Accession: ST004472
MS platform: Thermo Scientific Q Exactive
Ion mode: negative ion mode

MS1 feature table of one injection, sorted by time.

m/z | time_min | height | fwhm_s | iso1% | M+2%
163.040 | 2.43 | 2.6e5 | 5 | - | -
399.089 | 2.43 | 2.3e5 | 4 | - | -
375.256 | 2.43 | 2.2e5 | 2 | - | -
283.421 | 2.43 | 8.6e5 | 3 | - | -
289.616 | 2.43 | 6.9e5 | 6 | - | -
135.118 | 2.43 | 2.3e5 | 2 | - | -
263.201 | 2.43 | 2.1e5 | 4 | - | -
149.024 | 2.43 | 1.8e5 | 3 | - | -
239.108 | 2.43 | 1.8e5 | 3 | - | -
279.387 | 2.44 | 6.8e5 | 3 | - | -
316.257 | 2.44 | 5.1e5 | 4 | - | -
513.479 | 2.44 | 3.6e5 | 2 | - | -
357.149 | 2.44 | 5.4e5 | 5 | - | -
578.245 | 2.44 | 5.1e5 | 5 | 31 | -
545.314 | 2.44 | 4.6e5 | 5 | - | -
344.231 | 2.44 | 3.5e5 | 5 | - | -
349.167 | 2.44 | 3.4e5 | 3 | - | -
275.045 | 2.44 | 3.1e5 | 6 | - | -
327.423 | 2.44 | 2.4e5 | 3 | - | -
154.014 | 2.44 | 1.8e5 | 2 | - | -
129.055 | 2.45 | 9.9e5 | 2 | - | -
279.087 | 2.45 | 7.3e5 | 2 | - | -
239.201 | 2.45 | 4.6e5 | 5 | - | -
451.378 | 2.45 | 2.8e5 | 3 | - | -
239.165 | 2.45 | 2.1e5 | 3 | - | -
479.410 | 2.45 | 1.8e5 | 3 | - | -
249.150 | 2.45 | 1.7e5 | 1 | - | -
209.118 | 2.45 | 1.5e5 | 4 | - | -
298.157 | 2.45 | 1.5e5 | 2 | - | -
165.128 | 2.45 | 1.4e5 | 4 | - | -
238.189 | 2.45 | 1.3e5 | 4 | - | -
256.371 | 2.45 | 3.9e5 | 3 | - | -
485.326 | 2.45 | 3.0e5 | 5 | - | -
595.271 | 2.45 | 2.4e5 | 3 | - | -
172.958 | 2.45 | 2.1e5 | 17 | - | -
473.257 | 2.45 | 1.8e5 | 5 | - | -
477.394 | 2.45 | 1.8e5 | 3 | - | -
236.105 | 2.46 | 6.5e5 | 4 | 19 | -
225.186 | 2.46 | 5.7e5 | 6 | - | -
207.139 | 2.46 | 2.8e5 | 4 | - | -
220.146 | 2.46 | 2.5e5 | 3 | - | -
475.378 | 2.46 | 2.4e5 | 3 | - | -
483.441 | 2.46 | 1.9e5 | 2 | - | -
251.013 | 2.46 | 1.8e5 | 5 | - | -
211.170 | 2.46 | 1.6e5 | 7 | - | -
295.120 | 2.46 | 1.5e5 | 5 | - | -
166.062 | 2.46 | 1.3e5 | 16 | - | -
623.303 | 2.46 | 1.2e5 | 4 | - | -
237.185 | 2.46 | 6.4e5 | 5 | - | -
291.124 | 2.46 | 6.3e5 | 4 | 20 | -
356.172 | 2.46 | 4.7e5 | 6 | - | -
367.166 | 2.46 | 2.6e5 | 3 | - | -
356.154 | 2.46 | 1.9e5 | 4 | - | -
316.633 | 2.46 | 1.6e5 | 8 | - | -
116.071 | 2.46 | 1.6e5 | 2 | - | -
366.969 | 2.46 | 1.4e5 | 4 | - | -
293.611 | 2.46 | 1.4e5 | 4 | - | -
432.221 | 2.46 | 1.2e5 | 2 | - | -
527.267 | 2.46 | 1.2e5 | 11 | - | -
451.150 | 2.47 | 2.5e5 | 7 | - | -
255.631 | 2.47 | 2.2e5 | 3 | - | -
399.184 | 2.47 | 1.7e5 | 5 | - | -
187.134 | 2.47 | 1.6e5 | 6 | - | -
370.154 | 2.47 | 1.5e5 | 2 | - | -
367.042 | 2.47 | 1.4e5 | 5 | - | -
247.899 | 2.47 | 1.2e5 | 2 | - | -
258.153 | 2.47 | 4.3e5 | 5 | 25 | -
258.991 | 2.47 | 3.3e5 | 6 | - | -
313.238 | 2.47 | 2.6e5 | 4 | - | -
138.056 | 2.47 | 1.7e5 | 6 | - | -
627.519 | 2.47 | 1.6e5 | 4 | - | -
374.139 | 2.47 | 1.3e5 | 11 | - | -
449.149 | 2.47 | 1.3e5 | 2 | - | -
133.991 | 2.47 | 1.2e5 | 5 | - | -
266.150 | 2.47 | 1.2e5 | 4 | - | -
149.133 | 2.48 | 9.3e5 | 5 | 14 | -
180.030 | 2.48 | 1.8e5 | 10 | - | -
552.299 | 2.48 | 1.5e5 | 5 | - | -
205.123 | 2.48 | 1.2e5 | 6 | - | -
221.154 | 2.48 | 9.2e5 | 5 | 15 | -
245.141 | 2.48 | 2.0e5 | 5 | - | -
402.203 | 2.48 | 1.5e5 | 5 | - | -
302.617 | 2.48 | 1.4e5 | 6 | - | -
329.152 | 2.48 | 1.3e5 | 3 | - | -
303.108 | 2.48 | 1.2e5 | 12 | - | -
247.011 | 2.48 | 1.2e5 | 3 | - | -
287.222 | 2.48 | 1.1e5 | 5 | - | -
299.076 | 2.49 | 3.4e5 | 5 | 31 | -
173.118 | 2.49 | 1.5e5 | 8 | - | -
194.126 | 2.50 | 3.9e5 | 5 | - | -
254.126 | 2.50 | 3.6e5 | 5 | - | -
335.653 | 2.50 | 1.3e5 | 10 | - | -
531.299 | 2.51 | 9.5e5 | 8 | 29 | -
315.196 | 2.51 | 8.2e5 | 5 | 23 | -
401.200 | 2.51 | 6.8e5 | 6 | - | -
357.101 | 2.51 | 3.4e5 | 6 | - | -
356.676 | 2.51 | 1.3e5 | 8 | - | -
359.223 | 2.51 | 1.3e5 | 7 | - | -
321.243 | 2.51 | 1.3e5 | 8 | - | -
334.162 | 2.51 | 3.8e5 | 5 | - | -
317.212 | 2.51 | 3.7e5 | 10 | - | -
314.582 | 2.51 | 2.6e5 | 5 | 31 | -
293.212 | 2.51 | 2.1e5 | 8 | - | -
342.174 | 2.51 | 1.5e5 | 3 | - | -
135.012 | 2.51 | 1.2e5 | 7 | - | -
419.191 | 2.51 | 1.2e5 | 6 | - | -
191.107 | 2.51 | 1.2e5 | 18 | - | -
508.273 | 2.51 | 1.1e5 | 5 | - | -
240.106 | 2.52 | 5.5e5 | 5 | - | -
197.154 | 2.52 | 3.8e5 | 7 | - | -
283.412 | 2.52 | 2.7e5 | 2 | - | -
283.987 | 2.52 | 2.6e5 | 6 | - | -
279.378 | 2.52 | 1.7e5 | 2 | - | -
183.139 | 2.52 | 1.4e5 | 11 | - | -
221.104 | 2.52 | 1.4e5 | 21 | - | -
181.123 | 2.52 | 1.2e5 | 6 | - | -
196.994 | 2.52 | 1.2e5 | 19 | - | -
327.154 | 2.52 | 5.5e5 | 6 | 46 | -
387.238 | 2.52 | 4.5e5 | 6 | - | -
273.091 | 2.52 | 2.0e5 | 6 | - | -
166.051 | 2.52 | 1.2e5 | 16 | - | -
276.029 | 2.53 | 1.9e5 | 5 | - | -
326.147 | 2.53 | 1.2e5 | 5 | - | -
417.195 | 2.53 | 3.7e5 | 6 | 25 | -
319.227 | 2.54 | 4.6e5 | 11 | 22 | -
255.367 | 2.54 | 3.2e5 | 3 | - | -
363.165 | 2.54 | 3.1e5 | 6 | - | -
297.621 | 2.54 | 2.7e5 | 4 | - | -
595.244 | 2.54 | 2.1e5 | 5 | - | -
340.161 | 2.54 | 1.9e5 | 5 | - | -
230.122 | 2.54 | 1.6e5 | 5 | - | -
350.175 | 2.54 | 1.3e5 | 11 | - | -
415.143 | 2.54 | 1.2e5 | 7 | - | -
300.262 | 2.55 | 2.5e5 | 6 | - | -
134.894 | 2.56 | 1.8e5 | 16 | - | -
329.170 | 2.56 | 8.9e5 | 6 | 38 | -
594.241 | 2.56 | 8.0e5 | 4 | - | -
297.614 | 2.56 | 6.5e5 | 6 | 34 | -
263.130 | 2.56 | 4.6e5 | 8 | 29 | -
415.321 | 2.56 | 2.5e5 | 5 | 37 | -
257.176 | 2.56 | 2.1e5 | 5 | - | -
799.008 | 2.56 | 2.0e5 | 7 | - | -
297.109 | 2.56 | 2.0e5 | 4 | - | -
508.303 | 2.56 | 1.6e5 | 4 | - | -
698.290 | 2.56 | 1.3e5 | 8 | - | -
639.298 | 2.56 | 1.2e5 | 4 | - | -
314.128 | 2.56 | 1.2e5 | 4 | - | -
549.103 | 2.57 | 1.5e5 | 4 | - | -
357.165 | 2.57 | 1.1e5 | 7 | - | -
329.086 | 2.57 | 3.4e5 | 6 | 34 | -
169.123 | 2.57 | 3.2e5 | 8 | - | -
363.666 | 2.57 | 1.2e5 | 7 | - | -
473.327 | 2.57 | 1.2e5 | 6 | - | -
274.048 | 2.58 | 3.0e5 | 5 | 37 | -
274.099 | 2.58 | 2.5e5 | 6 | - | -
281.088 | 2.58 | 1.2e5 | 6 | - | -
134.061 | 2.58 | 1.1e5 | 4 | - | -
295.228 | 2.59 | 6.7e5 | 6 | 21 | -
216.106 | 2.59 | 2.1e5 | 6 | - | -
261.149 | 2.59 | 1.1e5 | 9 | - | -
271.119 | 2.59 | 5.0e5 | 6 | - | -
923.504 | 2.59 | 4.4e5 | 6 | 51 | 24
264.138 | 2.59 | 3.0e5 | 5 | - | -
331.191 | 2.59 | 1.6e5 | 10 | - | -
167.107 | 2.59 | 1.5e5 | 11 | - | -
142.917 | 2.61 | 5.0e5 | 8 | - | -
263.165 | 2.61 | 1.3e5 | 12 | - | -
138.019 | 2.61 | 9.7e5 | 10 | 8 | -
172.142 | 2.61 | 5.2e5 | 5 | - | -
253.144 | 2.61 | 4.7e5 | 6 | 15 | -
140.919 | 2.61 | 4.4e5 | 9 | - | -
241.181 | 2.61 | 1.7e5 | 6 | - | -
387.097 | 2.61 | 1.3e5 | 7 | - | -
347.116 | 2.62 | 3.3e5 | 5 | - | -
225.062 | 2.62 | 2.5e5 | 8 | - | -
209.154 | 2.62 | 2.4e5 | 5 | - | -
500.139 | 2.62 | 2.0e5 | 5 | - | -
259.075 | 2.62 | 1.9e5 | 5 | - | -
222.091 | 2.62 | 1.8e5 | 11 | 38 | -
518.288 | 2.62 | 1.4e5 | 9 | - | -
445.084 | 2.62 | 1.3e5 | 10 | - | -
695.239 | 2.62 | 6.9e5 | 5 | 36 | -
166.040 | 2.62 | 6.6e5 | 7 | - | -
343.149 | 2.62 | 6.0e5 | 7 | 38 | -
443.247 | 2.62 | 2.6e5 | 8 | - | -
250.145 | 2.62 | 2.2e5 | 9 | - | -
282.096 | 2.62 | 1.9e5 | 5 | - | -
361.238 | 2.62 | 1.8e5 | 8 | - | -
309.243 | 2.62 | 1.4e5 | 5 | - | -
450.926 | 2.62 | 1.2e5 | 5 | - | -
531.272 | 2.63 | 9.6e5 | 9 | 29 | -
469.226 | 2.63 | 1.5e5 | 8 | - | -
655.551 | 2.63 | 3.8e5 | 6 | 50 | -
429.337 | 2.63 | 3.3e5 | 4 | 31 | -
402.020 | 2.63 | 2.8e5 | 6 | - | -
349.167 | 2.63 | 2.6e5 | 9 | 42 | -
364.172 | 2.63 | 1.7e5 | 9 | - | -
351.165 | 2.63 | 1.4e5 | 9 | - | -
627.520 | 2.64 | 3.6e5 | 7 | 46 | -
222.023 | 2.64 | 1.1e5 | 7 | - | -
289.101 | 2.65 | 1.6e5 | 5 | - | -
283.079 | 2.66 | 4.2e5 | 7 | - | -
335.222 | 2.66 | 2.2e5 | 9 | - | -
88.004 | 2.66 | 2.1e5 | 7 | - | -
86.025 | 2.66 | 1.5e5 | 15 | - | -
333.091 | 2.66 | 9.0e5 | 5 | 18 | -
192.049 | 2.66 | 5.5e5 | 5 | - | -
159.030 | 2.66 | 3.6e5 | 7 | - | -
365.117 | 2.66 | 3.4e5 | 5 | - | -
265.181 | 2.66 | 2.5e5 | 6 | - | -
316.075 | 2.66 | 1.3e5 | 5 | - | -
329.154 | 2.67 | 4.5e5 | 5 | 26 | -
119.050 | 2.67 | 2.6e5 | 6 | - | -
511.255 | 2.67 | 2.1e5 | 5 | - | -
242.176 | 2.67 | 1.6e5 | 6 | - | -
95.980 | 2.67 | 1.4e5 | 15 | - | -
163.076 | 2.67 | 4.3e5 | 7 | - | -
432.994 | 2.67 | 4.2e5 | 6 | - | -
141.092 | 2.67 | 2.6e5 | 6 | - | -
361.180 | 2.67 | 1.9e5 | 4 | - | -
434.007 | 2.67 | 1.3e5 | 5 | - | -
342.140 | 2.67 | 1.1e5 | 10 | - | -
357.149 | 2.68 | 3.4e5 | 8 | 29 | -
223.076 | 2.68 | 1.4e5 | 5 | - | -
389.175 | 2.68 | 1.3e5 | 4 | - | -
362.184 | 2.68 | 1.1e5 | 3 | - | -
417.584 | 2.68 | 2.6e5 | 3 | - | -
145.087 | 2.68 | 2.4e5 | 4 | - | -
204.086 | 2.68 | 1.2e5 | 4 | - | -
200.075 | 2.69 | 3.3e5 | 5 | - | -
180.842 | 2.69 | 2.4e5 | 10 | - | -
227.165 | 2.69 | 1.8e5 | 6 | - | -
367.212 | 2.69 | 1.5e5 | 5 | - | -
345.148 | 2.69 | 1.5e5 | 8 | - | -
253.087 | 2.69 | 1.3e5 | 10 | - | -
445.353 | 2.69 | 8.7e5 | 6 | - | -
433.227 | 2.69 | 7.1e5 | 4 | - | -
221.154 | 2.69 | 5.6e5 | 5 | - | -
641.572 | 2.69 | 4.1e5 | 4 | - | -
311.222 | 2.69 | 3.8e5 | 10 | - | -
372.065 | 2.69 | 2.8e5 | 5 | - | -
345.185 | 2.69 | 2.7e5 | 6 | - | -
560.398 | 2.69 | 2.0e5 | 3 | - | -
212.137 | 2.69 | 2.0e5 | 4 | - | -
301.990 | 2.69 | 1.6e5 | 4 | - | -
333.207 | 2.69 | 1.5e5 | 8 | - | -
457.048 | 2.69 | 1.3e5 | 2 | - | -
261.612 | 2.69 | 1.3e5 | 3 | - | -
118.030 | 2.69 | 1.2e5 | 14 | - | -
515.431 | 2.70 | 6.1e5 | 3 | 32 | -
529.256 | 2.70 | 4.7e5 | 9 | 31 | -
336.661 | 2.70 | 4.2e5 | 11 | - | -
447.062 | 2.70 | 3.6e5 | 6 | 35 | -
149.060 | 2.70 | 3.1e5 | 5 | - | -
178.844 | 2.70 | 2.9e5 | 10 | - | -
219.175 | 2.70 | 2.2e5 | 7 | - | -
403.191 | 2.70 | 1.7e5 | 6 | - | -
337.669 | 2.70 | 1.7e5 | 3 | - | -
532.370 | 2.70 | 1.7e5 | 3 | - | -
227.129 | 2.70 | 1.6e5 | 4 | - | -
661.541 | 2.70 | 1.6e5 | 2 | - | -
436.243 | 2.70 | 1.3e5 | 6 | - | -
167.144 | 2.70 | 1.2e5 | 4 | - | -
225.092 | 2.70 | 1.2e5 | 5 | - | -
488.130 | 2.70 | 1.1e5 | 4 | - | -
113.024 | 2.70 | 1.1e5 | 16 | - | -
353.233 | 2.70 | 1.1e5 | 13 | - | -
359.165 | 2.70 | 3.8e5 | 5 | - | -
299.026 | 2.70 | 3.6e5 | 5 | - | -
637.541 | 2.70 | 3.1e5 | 3 | - | -
437.240 | 2.70 | 3.0e5 | 7 | 45 | -
513.415 | 2.70 | 2.7e5 | 4 | - | -
260.082 | 2.70 | 2.5e5 | 6 | - | -
215.015 | 2.70 | 2.5e5 | 20 | - | -
237.092 | 2.70 | 2.4e5 | 7 | - | -
359.047 | 2.70 | 2.1e5 | 3 | - | -
455.158 | 2.70 | 1.9e5 | 4 | - | -
277.144 | 2.70 | 1.8e5 | 3 | - | -
515.266 | 2.70 | 1.7e5 | 4 | - | -
389.077 | 2.70 | 1.6e5 | 6 | - | -
540.226 | 2.70 | 1.5e5 | 3 | - | -
120.016 | 2.70 | 1.5e5 | 2 | - | -
241.039 | 2.70 | 1.4e5 | 6 | - | -
406.210 | 2.70 | 1.4e5 | 2 | - | -
497.276 | 2.70 | 1.3e5 | 4 | - | -
156.001 | 2.70 | 1.2e5 | 4 | - | -
371.065 | 2.71 | 8.3e5 | 5 | - | -
510.252 | 2.71 | 7.6e5 | 6 | - | -
361.188 | 2.71 | 7.5e5 | 4 | 21 | -
510.289 | 2.71 | 7.4e5 | 7 | - | -
438.295 | 2.71 | 3.5e5 | 6 | - | -
486.227 | 2.71 | 3.5e5 | 3 | - | -
542.242 | 2.71 | 3.2e5 | 4 | - | -
467.242 | 2.71 | 3.1e5 | 3 | - | -
745.283 | 2.71 | 2.9e5 | 6 | - | -
420.249 | 2.71 | 2.8e5 | 4 | - | -
461.118 | 2.71 | 2.5e5 | 2 | - | -
270.111 | 2.71 | 2.5e5 | 4 | - | -
279.160 | 2.71 | 2.5e5 | 5 | - | -
642.575 | 2.71 | 2.3e5 | 3 | - | -
283.418 | 2.71 | 2.1e5 | 6 | - | -
446.356 | 2.71 | 2.1e5 | 4 | - | -
639.556 | 2.71 | 1.8e5 | 4 | - | -
457.172 | 2.71 | 1.8e5 | 2 | - | -
373.063 | 2.71 | 1.8e5 | 5 | - | -
533.288 | 2.71 | 1.7e5 | 8 | - | -
479.373 | 2.71 | 1.6e5 | 4 | - | -
659.522 | 2.71 | 1.5e5 | 6 | - | -
698.288 | 2.71 | 1.4e5 | 5 | - | -
439.307 | 2.71 | 1.4e5 | 2 | - | -
230.996 | 2.71 | 1.2e5 | 2 | - | -
239.178 | 2.71 | 1.1e5 | 4 | - | -
224.027 | 2.71 | 8.0e5 | 6 | - | -
487.400 | 2.71 | 5.4e5 | 6 | 30 | -
301.166 | 2.71 | 5.3e5 | 4 | - | -
436.271 | 2.71 | 4.6e5 | 5 | - | -
418.604 | 2.71 | 3.2e5 | 3 | - | -
178.014 | 2.71 | 2.3e5 | 4 | - | -
124.991 | 2.71 | 1.9e5 | 5 | - | -
441.229 | 2.71 | 1.5e5 | 4 | - | -
213.149 | 2.72 | 5.6e5 | 5 | - | -
243.196 | 2.72 | 2.7e5 | 3 | - | -
283.414 | 2.72 | 1.9e5 | 5 | - | -
421.225 | 2.72 | 1.4e5 | 3 | - | -
136.991 | 2.72 | 1.3e5 | 6 | - | -
417.041 | 2.73 | 9.8e5 | 2 | 41 | -
179.035 | 2.73 | 9.2e5 | 11 | - | -
397.185 | 2.73 | 5.9e5 | 5 | - | -
501.416 | 2.73 | 4.1e5 | 4 | 38 | -
405.207 | 2.73 | 3.9e5 | 4 | - | -
329.096 | 2.73 | 3.2e5 | 6 | - | -
514.263 | 2.73 | 3.1e5 | 4 | - | -
463.116 | 2.73 | 2.5e5 | 4 | - | -
389.091 | 2.73 | 2.5e5 | 7 | - | -
288.929 | 2.73 | 2.0e5 | 2 | - | -
477.112 | 2.73 | 1.9e5 | 3 | - | -
431.337 | 2.73 | 1.8e5 | 3 | - | -
615.546 | 2.73 | 1.7e5 | 2 | - | -
321.044 | 2.73 | 1.6e5 | 2 | - | -
360.981 | 2.73 | 1.5e5 | 2 | - | -
415.306 | 2.73 | 9.4e5 | 7 | 27 | -
454.171 | 2.73 | 7.5e5 | 5 | - | -
511.304 | 2.73 | 5.1e5 | 5 | - | -
250.001 | 2.73 | 4.5e5 | 9 | - | -
697.284 | 2.73 | 3.4e5 | 5 | - | -
376.251 | 2.73 | 3.0e5 | 6 | - | -
400.305 | 2.73 | 2.8e5 | 4 | - | -
474.388 | 2.73 | 2.7e5 | 3 | - | -
633.509 | 2.73 | 2.5e5 | 8 | - | -
401.291 | 2.73 | 2.1e5 | 6 | - | -
382.195 | 2.73 | 2.1e5 | 5 | - | -
100.737 | 2.73 | 2.0e5 | 5 | - | -
327.959 | 2.73 | 1.8e5 | 3 | - | -
230.012 | 2.73 | 1.7e5 | 3 | - | -
156.963 | 2.73 | 1.6e5 | 7 | - | -
417.602 | 2.74 | 9.0e5 | 5 | - | -
314.975 | 2.74 | 6.9e5 | 5 | - | -
357.301 | 2.74 | 6.8e5 | 6 | 31 | -
262.620 | 2.74 | 6.3e5 | 7 | - | -
258.991 | 2.74 | 4.7e5 | 5 | - | -
349.086 | 2.74 | 3.6e5 | 5 | - | -
229.958 | 2.74 | 3.4e5 | 3 | - | -
611.524 | 2.74 | 3.2e5 | 8 | - | -
483.168 | 2.74 | 3.0e5 | 5 | - | -
305.048 | 2.74 | 2.8e5 | 4 | - | -
329.599 | 2.74 | 2.7e5 | 3 | - | -
621.400 | 2.74 | 2.3e5 | 5 | - | -
82.954 | 2.74 | 2.3e5 | 3 | - | -
631.493 | 2.74 | 2.3e5 | 3 | - | -
229.044 | 2.74 | 1.6e5 | 5 | - | -
417.587 | 2.74 | 8.6e5 | 5 | - | -
456.168 | 2.74 | 7.1e5 | 5 | - | -
297.153 | 2.74 | 6.8e5 | 5 | - | -
420.296 | 2.74 | 5.0e5 | 6 | - | -
463.307 | 2.74 | 4.3e5 | 5 | - | -
379.015 | 2.74 | 3.6e5 | 11 | - | -
657.510 | 2.74 | 2.8e5 | 2 | - | -
344.157 | 2.74 | 2.6e5 | 7 | - | -
283.987 | 2.74 | 2.4e5 | 2 | - | -
453.176 | 2.74 | 2.3e5 | 5 | - | -
610.513 | 2.74 | 2.2e5 | 5 | - | -
479.110 | 2.74 | 2.0e5 | 4 | - | -
349.202 | 2.74 | 1.6e5 | 8 | - | -
84.951 | 2.74 | 1.2e5 | 4 | - | -
269.139 | 2.74 | 1.2e5 | 16 | - | -
112.971 | 2.75 | 8.9e5 | 7 | - | -
390.041 | 2.75 | 8.9e5 | 4 | 22 | -
250.019 | 2.75 | 7.8e5 | 6 | - | -
473.383 | 2.75 | 7.4e5 | 5 | - | -
172.991 | 2.75 | 7.3e5 | 8 | - | -
614.544 | 2.75 | 5.2e5 | 8 | - | -
112.955 | 2.75 | 4.8e5 | 7 | - | -
79.957 | 2.75 | 4.3e5 | 4 | - | -
255.360 | 2.75 | 4.1e5 | 5 | - | -
122.975 | 2.75 | 3.8e5 | 9 | - | -
515.304 | 2.75 | 3.5e5 | 3 | - | -
107.050 | 2.75 | 3.3e5 | 6 | - | -
555.317 | 2.75 | 3.1e5 | 7 | - | -
481.256 | 2.75 | 2.7e5 | 5 | - | -
459.332 | 2.75 | 2.2e5 | 7 | - | -
